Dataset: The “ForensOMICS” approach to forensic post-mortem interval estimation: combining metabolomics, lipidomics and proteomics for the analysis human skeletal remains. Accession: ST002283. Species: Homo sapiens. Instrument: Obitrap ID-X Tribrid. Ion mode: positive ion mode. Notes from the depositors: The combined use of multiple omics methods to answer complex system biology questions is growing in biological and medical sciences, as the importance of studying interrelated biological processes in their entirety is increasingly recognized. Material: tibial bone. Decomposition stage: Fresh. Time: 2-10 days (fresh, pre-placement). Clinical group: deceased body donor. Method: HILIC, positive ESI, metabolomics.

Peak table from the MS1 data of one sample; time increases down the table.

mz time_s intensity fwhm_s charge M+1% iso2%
666.4216 247 6.7e4 9 - - -
554.3926 247 6.1e4 21 - - -
650.3941 247 5.5e4 8 - - -
112.0866 248 8.5e4 5 - - -
688.4330 248 8.4e4 5 - - -
519.0414 248 5.7e4 7 - - -
421.1691 249 1.6e5 7 - - -
555.3522 249 1.5e5 4 - - -
607.4280 249 1.5e5 7 - - -
478.9741 249 1.3e5 3 - - -
841.5223 249 1.2e5 2 - - -
880.6133 249 1.2e5 4 - - -
570.4564 249 1.2e5 17 - - -
318.1539 249 1.1e5 5 - - -
800.5585 249 1.1e5 4 - - -
901.6229 249 1.1e5 18 - - -
568.4769 249 9.7e4 5 - - -
366.1748 249 9.6e4 3 - - -
349.1828 249 9.5e4 5 - - -
540.4461 249 8.8e4 4 - - -
567.6943 249 8.8e4 8 - - -
887.6072 249 8.5e4 5 2 77 -
268.0898 249 8.4e4 4 - - -
266.1856 249 8.3e4 5 - - -
614.4823 249 8.3e4 5 - - -
345.2311 249 7.7e4 6 - - -
437.2356 249 6.7e4 5 - - -
327.3806 249 6.6e4 5 - - -
241.1540 249 6.4e4 6 - - -
346.1393 249 6.1e4 6 - - -
281.1213 249 5.9e4 4 - - -
323.1094 249 3.4e5 5 1 17 -
300.1547 249 1.5e5 16 - - -
433.2832 249 1.1e5 18 - - -
305.1562 249 1.0e5 4 - - -
354.0391 249 7.1e4 6 - - -
322.1366 250 2.0e5 6 - - -
392.1909 250 8.8e4 8 - - -
406.2057 250 7.6e4 5 - - -
296.1210 250 7.5e4 7 - - -
328.1967 250 6.7e4 6 - - -
384.2241 250 6.6e4 6 - - -
623.2295 250 5.8e4 3 - - -
249.1591 250 1.1e5 5 - - -
463.2272 250 7.9e4 6 - - -
339.0835 250 6.0e4 3 - - -
428.2497 250 5.4e4 8 - - -
253.1153 251 2.8e5 6 1 13 -
385.1482 251 1.1e5 5 - - -
424.2188 251 1.0e5 6 - - -
441.2451 251 1.0e5 7 - - -
213.1229 251 8.6e4 7 - - -
450.2319 251 7.4e4 5 - - -
311.1706 251 7.2e4 6 - - -
407.1896 251 5.4e4 5 - - -
297.1259 251 5.3e4 5 - - -
133.0314 251 1.6e5 5 - - -
510.3545 251 7.6e4 7 - - -
150.0580 251 7.1e4 4 - - -
363.1653 251 6.0e4 10 - - -
113.1070 252 9.5e4 5 - - -
385.2081 252 6.9e4 10 - - -
156.0764 253 1.3e5 6 - - -
154.0971 253 7.9e4 5 - - -
479.6431 253 5.7e4 4 - - -
489.2425 254 1.3e5 6 - - -
721.5054 254 1.0e5 10 - - -
312.1547 254 1.0e5 8 - - -
139.0474 254 9.7e4 5 - - -
467.2605 254 7.9e4 6 - - -
329.1812 254 7.8e4 8 - - -
275.1019 254 7.5e4 5 - - -
525.0417 254 6.3e4 3 - - -
158.1284 254 5.5e4 5 - - -
337.1477 255 7.3e4 8 - - -
110.0597 255 6.3e4 6 - - -
612.7595 256 7.0e4 8 - - -
121.9658 256 5.5e4 58 - - -
669.3232 256 1.2e5 6 1 43 -
124.0866 257 2.9e5 6 - - -
197.0641 257 2.5e5 4 - - -
351.1635 257 1.3e5 8 - - -
523.3346 257 1.3e5 14 - - -
378.1747 257 1.1e5 5 - - -
365.1798 257 7.2e4 5 - - -
716.4356 257 5.9e4 13 - - -
356.1923 257 5.7e4 10 - - -
508.3750 257 2.4e5 7 - - -
144.0651 257 1.6e5 7 - - -
177.0242 257 9.2e4 6 - - -
158.0920 257 8.9e4 4 - - -
184.1076 257 7.5e4 5 - - -
436.2161 257 5.8e4 7 - - -
379.1588 257 5.3e4 7 - - -
240.0950 258 7.8e4 11 - - -
114.1022 258 7.5e4 5 - - -
252.0949 259 6.8e4 7 - - -
509.3786 259 6.3e4 7 - - -
470.2238 259 6.2e4 9 - - -
760.4613 259 6.1e4 26 - - -
